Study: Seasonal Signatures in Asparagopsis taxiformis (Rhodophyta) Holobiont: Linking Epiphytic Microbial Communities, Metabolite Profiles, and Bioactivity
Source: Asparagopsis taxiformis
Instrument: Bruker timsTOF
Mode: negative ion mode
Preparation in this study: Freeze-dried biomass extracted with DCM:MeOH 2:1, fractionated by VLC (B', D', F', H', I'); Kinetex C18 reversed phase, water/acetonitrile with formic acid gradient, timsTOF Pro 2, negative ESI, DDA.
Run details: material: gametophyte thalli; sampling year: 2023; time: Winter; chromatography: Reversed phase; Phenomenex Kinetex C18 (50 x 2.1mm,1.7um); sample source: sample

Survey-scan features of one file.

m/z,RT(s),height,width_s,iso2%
525.343,515,2.5e3,29,-
246.826,515,1.6e3,26,-
433.333,516,3.8e3,6,-
461.363,516,1.6e3,5,-
270.252,516,1.5e3,19,-
329.213,517,4.3e3,6,-
403.288,517,1.3e3,23,-
662.514,518,4.1e3,7,-
660.516,518,3.4e3,7,-
664.512,518,3.4e3,7,-
304.958,518,2.8e3,5,-
334.911,519,5.7e3,7,-
332.914,519,3.1e3,9,-
336.910,519,3.0e3,5,-
416.835,519,2.6e3,5,-
343.268,520,2.1e3,189,-
484.306,522,7.5e3,7,-
330.898,524,7.2e3,10,-
334.894,524,6.5e3,8,-
284.260,524,5.3e3,54,-
410.824,524,3.1e3,7,-
468.235,524,1.8e3,25,-
316.740,524,1.5e3,50,-
365.219,526,1.9e3,35,-
545.113,528,3.7e3,6,-
341.270,528,3.1e3,6,-
429.247,528,2.7e3,79,-
522.384,528,2.1e3,14,-
547.110,529,7.0e3,8,-
523.067,529,4.9e3,8,-
533.095,529,3.5e3,6,-
487.089,529,3.4e3,6,-
549.109,529,3.3e3,6,-
525.064,529,3.0e3,6,-
428.339,531,6.8e3,8,-
374.962,531,6.2e3,5,-
350.307,531,4.7e3,14,-
368.317,531,1.8e3,8,-
554.804,532,5.9e3,6,-
226.835,534,7.2e3,16,-
425.185,535,1.7e3,23,-
172.958,535,1.6e3,20,-
677.277,535,1.4e3,34,-
672.294,537,4.6e3,23,-
658.278,537,3.8e3,23,-
323.221,537,3.8e3,8,-
561.438,537,3.8e3,8,-
337.236,537,2.8e3,6,-
295.226,537,2.7e3,8,-
896.544,537,2.2e3,6,-
730.628,537,2.1e3,8,-
786.503,538,4.8e3,9,-
788.500,538,4.7e3,9,-
784.503,538,3.0e3,6,-
790.499,538,2.9e3,6,-
154.948,538,2.1e3,35,-
456.270,538,1.4e3,24,-
516.289,540,7.0e3,34,-
678.279,540,1.4e3,11,-
573.126,542,4.4e3,9,-
549.082,542,4.0e3,9,-
575.124,542,2.8e3,8,-
551.080,542,2.8e3,9,-
559.111,542,2.6e3,9,-
513.105,542,2.3e3,8,-
571.127,542,1.9e3,8,-
641.307,542,1.6e3,26,-
405.038,542,1.4e3,26,-
467.232,543,4.1e3,73,-
465.225,543,1.6e3,34,-
409.406,543,1.2e3,9,-
476.276,545,3.8e3,35,-
411.170,545,2.2e3,119,-
305.004,546,1.7e3,33,-
477.359,548,6.9e3,10,-
489.301,548,3.8e3,11,-
127.001,548,1.6e3,76,-
332.295,548,1.3e3,17,-
164.920,548,1.3e3,13,-
294.179,548,1.3e3,40,-
401.310,549,6.0e3,7,-
490.192,549,1.7e3,49,-
477.279,549,1.4e3,16,-
372.673,551,4.6e3,7,-
532.401,551,4.3e3,7,-
370.675,551,2.3e3,21,-
559.214,551,1.9e3,9,-
680.620,551,1.3e3,27,-
434.247,553,7.4e3,8,-
432.248,553,7.3e3,8,-
446.242,553,5.7e3,43,-
492.270,553,4.7e3,8,-
468.227,553,4.7e3,8,-
138.940,553,4.0e3,25,-
140.938,553,3.7e3,11,-
573.230,553,2.9e3,9,-
556.302,553,2.1e3,39,-
236.916,557,3.6e3,81,-
186.927,557,1.9e3,24,-
238.912,557,1.5e3,21,-
